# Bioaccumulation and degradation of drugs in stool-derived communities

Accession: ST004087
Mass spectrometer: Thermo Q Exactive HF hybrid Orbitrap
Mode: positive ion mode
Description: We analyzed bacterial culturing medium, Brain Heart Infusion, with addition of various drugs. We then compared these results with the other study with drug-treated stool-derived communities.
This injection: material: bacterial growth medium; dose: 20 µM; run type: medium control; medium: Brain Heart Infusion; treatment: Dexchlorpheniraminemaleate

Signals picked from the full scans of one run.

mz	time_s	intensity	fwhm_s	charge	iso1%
268.1174	105	2.0e6	2	-	-
136.0482	105	1.2e6	4	-	-
245.1285	105	1.1e6	5	-	-
213.0871	105	1.0e6	4	-	-
124.0758	105	8.7e5	4	-	-
156.1384	105	5.6e5	8	-	-
67.2772	105	5.5e5	3	-	-
147.1129	105	4.0e5	10	-	-
60.0450	105	4.6e6	18	-	-
116.1436	105	2.2e6	20	-	-
255.0173	105	1.2e6	3	-	-
195.1605	105	9.5e5	4	-	-
100.0873	105	6.9e5	2	-	-
150.0584	105	6.7e5	4	-	-
230.1442	106	3.3e6	3	-	-
113.7256	106	1.6e6	3	-	-
440.1085	106	1.0e6	3	-	-
186.1238	106	1.0e6	4	-	-
635.1622	106	6.0e5	3	-	-
193.0643	106	3.9e5	4	-	-
114.4084	106	2.0e6	2	-	-
261.1447	106	9.2e5	7	-	-
327.0500	106	8.1e5	3	-	-
85.0846	107	7.1e5	4	-	-
313.1437	107	6.2e5	20	-	-
89.0424	107	3.6e6	3	-	-
98.5124	107	2.7e6	12	-	-
103.8091	107	2.7e6	3	-	-
106.0689	107	2.6e6	3	-	-
292.1292	107	1.0e6	2	-	-
97.9688	107	6.5e5	2	-	-
102.0917	108	3.1e6	4	-	-
168.0962	108	7.3e5	5	-	-
312.1918	108	2.0e6	4	-	-
60.0814	108	1.8e6	4	-	-
127.0868	108	8.6e5	4	-	-
207.2069	109	4.2e6	2	-	-
188.1282	109	4.2e6	6	-	-
81.0340	109	2.8e6	4	-	-
104.4075	109	1.9e6	3	-	-
186.9811	109	8.2e5	7	-	-
164.0566	109	7.3e5	3	-	-
331.1501	109	3.9e5	4	-	-
216.0856	109	2.1e6	26	-	-
97.9691	109	9.1e5	6	-	-
287.8889	109	6.0e5	3	-	-
181.9883	109	5.6e5	8	-	-
104.4053	110	4.3e6	4	-	-
103.8105	110	4.1e6	3	3	22
112.0871	110	8.7e5	2	-	-
273.1447	110	5.6e5	4	-	-
146.9804	110	5.3e5	8	-	-
328.9156	110	9.7e5	6	-	-
150.0584	110	6.7e5	5	-	-
289.0119	110	6.5e5	4	-	-
85.0764	110	3.5e6	2	-	-
251.1756	110	1.7e6	4	-	-
72.0813	111	4.7e6	4	-	-
190.1074	111	2.0e6	2	-	-
156.1021	111	1.4e6	2	-	-
114.0915	111	1.3e6	6	-	-
187.0867	111	6.2e5	2	-	-
199.1078	111	4.7e5	7	-	-
186.0762	111	2.7e6	3	1	11
214.1187	111	2.4e6	3	1	12
285.1600	111	1.1e6	2	-	-
179.1179	111	5.1e5	4	-	-
247.1080	111	5.0e5	6	-	-
200.9959	111	4.8e5	4	-	-
485.3088	111	4.7e5	2	-	-
747.3716	112	2.4e6	4	1	43
180.1020	112	2.0e6	2	-	-
208.1810	112	1.3e6	2	-	-
390.1763	112	8.7e5	2	-	-
254.1865	112	5.9e5	2	-	-
104.0709	112	5.5e5	27	-	-
311.1061	112	5.4e5	2	-	-
198.1126	112	5.3e5	3	-	-
175.1193	112	5.3e5	10	-	-
247.1443	112	4.4e5	2	-	-
427.2552	112	3.9e5	3	-	-
217.0643	112	3.7e5	2	-	-
119.0899	112	3.5e5	15	-	-
171.1130	112	3.5e5	3	-	-
230.1024	112	4.2e6	4	1	12
197.1286	112	3.9e6	3	1	13
158.0926	112	1.7e6	3	-	-
182.0813	112	9.3e5	6	-	-
272.1284	112	9.2e5	2	-	-
469.2660	112	7.5e5	3	-	-
170.0925	112	6.0e5	2	-	-
212.0919	112	5.1e5	4	-	-
267.1706	112	4.5e5	2	-	-
510.2928	112	4.3e5	4	-	-
98.0716	112	4.3e5	2	-	-
270.0951	112	4.2e5	2	-	-
128.0821	112	4.1e5	2	-	-
243.1453	112	4.0e5	5	-	-
154.1056	112	4.0e5	7	-	-
609.3606	112	3.4e5	2	-	-
151.0754	113	2.2e6	3	1	11
313.2122	113	5.5e5	2	-	-
249.1600	113	4.1e5	3	-	-
168.1020	113	1.7e6	3	-	-
487.2767	113	6.0e5	4	-	-
212.1031	113	5.2e5	8	-	-
413.2397	113	4.2e5	5	-	-
248.1129	113	3.7e5	4	-	-
90.0554	113	3.9e6	7	1	5
310.2126	113	9.2e5	3	-	-
220.1082	113	8.5e5	2	-	-
126.0551	113	7.5e5	19	-	-
328.1870	113	4.3e5	5	-	-
354.1661	113	4.1e5	5	-	-
307.1443	113	4.0e5	3	-	-
264.1134	114	1.1e6	2	-	-
378.2393	114	9.8e5	5	1	29
293.1133	114	8.9e5	2	1	20
261.1235	114	8.6e5	3	-	-
86.0605	114	8.5e5	13	-	-
416.3235	114	7.2e5	4	-	-
219.1129	114	5.2e5	6	-	-
200.1031	114	4.3e5	2	-	-
269.1861	114	3.5e6	6	1	16
237.1599	114	1.3e6	4	1	16
275.1027	114	1.2e6	3	1	14
176.0919	114	1.1e6	4	-	-
155.0816	114	1.0e6	3	-	-
125.0905	114	9.1e5	21	-	-
398.2401	114	8.4e5	5	-	-
271.1439	114	8.3e5	3	-	-
305.1497	114	7.5e5	3	-	-
489.3076	114	7.5e5	5	1	28
457.3390	114	7.2e5	4	1	28
127.0868	114	6.6e5	3	-	-
590.2834	114	6.1e5	3	-	-
347.1968	114	6.0e5	3	-	-
331.1978	114	5.8e5	2	-	-
324.1289	114	5.3e5	4	-	-
624.2462	114	4.6e5	6	-	-
503.2536	114	4.3e5	3	-	-
136.0758	114	4.3e5	4	-	-
372.2246	114	4.2e5	5	-	-
180.1132	114	4.0e5	4	-	-
194.1177	114	4.0e5	4	-	-
382.1837	114	3.8e5	2	-	-
325.1873	114	3.8e5	3	-	-
505.2297	115	2.4e6	3	1	27
324.2031	115	1.7e6	3	1	15
542.2826	115	1.2e6	3	1	23
568.2979	115	6.8e5	4	1	31
520.2405	115	6.6e5	3	-	-
140.1071	115	6.1e5	3	-	-
586.3814	115	6.1e5	3	-	-
372.2130	115	4.9e5	4	-	-
224.1283	115	4.5e5	7	-	-
360.2131	115	3.5e5	5	-	-
273.1599	115	4.1e6	3	1	20
232.1544	115	2.0e6	3	1	13
501.2714	115	8.2e5	2	-	-
455.3231	115	8.1e5	5	1	28
110.0603	115	6.2e5	3	-	-
113.0712	115	6.0e5	4	-	-
239.1502	115	4.4e5	4	-	-
120.0810	115	2.2e6	6	-	-
153.0408	115	2.0e6	2	-	-
134.0714	115	1.6e6	3	-	-
169.2572	115	1.1e6	2	-	-
68.1300	115	8.2e5	3	-	-
66.1159	115	7.3e5	3	-	-
266.1864	115	6.2e5	4	-	-
196.1446	115	5.4e5	3	-	-
84.0452	115	4.2e5	4	-	-
337.2236	115	3.8e5	3	-	-
188.1394	115	3.7e5	3	-	-
581.3666	115	3.6e5	3	-	-
251.1008	115	3.4e5	4	-	-
365.1821	116	4.2e6	3	1	16
206.0847	116	2.0e6	3	1	9
128.1072	116	1.9e6	4	-	-
507.2819	116	1.9e6	3	1	31
479.2118	116	1.2e6	3	1	31
270.1449	116	1.2e6	4	-	-
324.0642	116	1.0e6	6	1	16
329.0432	116	8.9e5	4	-	-
211.1078	116	8.4e5	5	-	-
203.0485	116	8.4e5	4	-	-
511.1489	116	6.2e5	3	-	-
133.0721	116	6.1e5	2	-	-
230.1156	116	5.7e5	4	-	-
274.1762	116	5.6e5	5	-	-
312.1303	116	5.3e5	3	-	-
62.7879	116	5.3e5	2	-	-
370.0698	116	5.2e5	5	-	-
275.1392	116	4.8e5	7	-	-
103.0545	116	4.0e5	5	-	-
406.1974	116	4.0e5	3	-	-
234.1337	116	3.8e5	5	-	-
554.2137	116	3.8e5	3	-	-
339.1666	116	3.8e5	5	-	-
